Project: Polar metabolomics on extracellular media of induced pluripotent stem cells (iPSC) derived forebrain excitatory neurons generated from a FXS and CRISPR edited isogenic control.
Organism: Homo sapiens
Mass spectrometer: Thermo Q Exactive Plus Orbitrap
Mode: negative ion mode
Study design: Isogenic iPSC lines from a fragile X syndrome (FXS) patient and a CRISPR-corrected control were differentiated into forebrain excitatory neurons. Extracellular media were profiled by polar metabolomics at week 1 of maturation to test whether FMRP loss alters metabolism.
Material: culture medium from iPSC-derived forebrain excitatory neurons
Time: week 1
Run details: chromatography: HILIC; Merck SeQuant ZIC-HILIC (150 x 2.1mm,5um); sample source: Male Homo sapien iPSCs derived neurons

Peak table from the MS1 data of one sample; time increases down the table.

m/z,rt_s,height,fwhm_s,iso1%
223.083,44,3.1e4,4,-
73.016,46,1.1e5,118,-
199.081,46,7.4e4,51,-
215.057,46,7.3e4,16,-
186.067,46,6.3e4,31,-
175.098,46,5.6e4,15,-
190.081,46,5.5e4,25,-
106.043,47,1.2e5,26,-
100.998,47,1.2e5,90,-
176.065,47,8.4e4,19,-
179.093,47,5.9e4,26,-
198.041,47,5.6e4,23,-
148.014,47,4.9e4,12,-
188.046,47,4.5e4,7,-
233.068,47,4.2e4,4,-
125.054,47,4.2e4,6,-
192.052,47,3.5e4,6,-
112.003,49,5.8e4,60,-
112.998,49,3.8e4,6,-
135.050,50,4.7e4,12,-
99.925,50,3.9e4,6,-
121.028,52,2.4e5,7,-
109.051,53,6.5e4,19,-
165.018,53,4.6e4,6,-
80.010,53,3.4e4,7,-
224.068,53,3.2e4,4,-
115.014,55,1.4e5,41,-
164.057,55,8.1e4,25,-
215.105,55,7.0e4,22,-
93.019,55,6.6e4,33,-
180.041,55,6.3e4,81,-
93.027,55,6.3e4,57,-
145.059,55,6.3e4,28,-
206.068,55,6.3e4,20,-
168.077,55,6.0e4,9,-
99.055,55,5.7e4,28,-
162.041,55,5.6e4,6,-
174.086,55,5.5e4,12,-
192.088,55,5.5e4,52,-
182.056,55,5.3e4,22,-
132.030,55,5.2e4,9,-
127.014,55,5.2e4,12,-
151.014,55,5.0e4,29,-
85.039,55,4.9e4,9,-
163.050,55,4.8e4,19,-
173.065,55,4.8e4,23,-
112.984,55,4.7e4,10,-
71.012,55,4.1e4,13,-
126.066,55,4.1e4,7,-
178.025,55,3.8e4,9,-
229.109,55,3.8e4,4,-
186.067,56,6.5e4,33,-
174.030,56,6.2e4,25,-
112.998,56,3.5e4,6,-
83.032,57,7.1e4,25,-
130.929,57,5.1e4,13,-
192.041,57,4.5e4,17,-
122.966,59,5.2e4,39,-
135.044,59,4.2e4,7,-
156.041,59,3.7e4,10,-
182.046,60,1.5e5,90,-
115.003,60,7.7e4,99,-
141.020,60,7.6e4,15,-
207.088,60,7.5e4,87,-
171.030,60,5.2e4,10,-
214.092,60,5.0e4,12,-
179.093,60,4.8e4,9,-
227.057,60,3.1e4,13,-
293.116,60,3.1e4,4,-
221.059,60,2.9e4,4,-
267.136,60,2.9e4,4,-
117.020,62,2.6e5,9,-
106.044,62,1.1e5,23,-
106.036,62,9.4e4,15,-
217.084,62,6.4e4,39,-
188.082,62,6.3e4,84,-
216.052,62,5.7e4,42,-
165.018,62,4.7e4,9,-
167.045,62,4.4e4,10,-
248.973,62,3.7e4,10,-
211.082,62,3.5e4,13,-
174.041,63,8.7e4,73,-
199.098,63,7.6e4,36,-
129.045,63,5.4e4,52,-
71.012,63,4.2e4,19,-
217.109,65,4.1e4,6,-
112.984,65,3.7e4,7,-
201.041,66,6.2e4,16,-
85.039,66,5.5e4,6,-
221.068,66,4.7e4,7,-
134.059,66,4.5e4,6,-
208.062,66,4.1e4,6,-
167.107,66,3.7e4,7,-
148.087,66,3.5e4,6,-
106.004,66,3.4e4,12,-
157.086,66,3.4e4,6,-
133.991,66,3.2e4,6,-
143.070,68,3.3e4,9,-
137.939,69,5.4e4,83,-
90.970,69,5.4e4,61,-
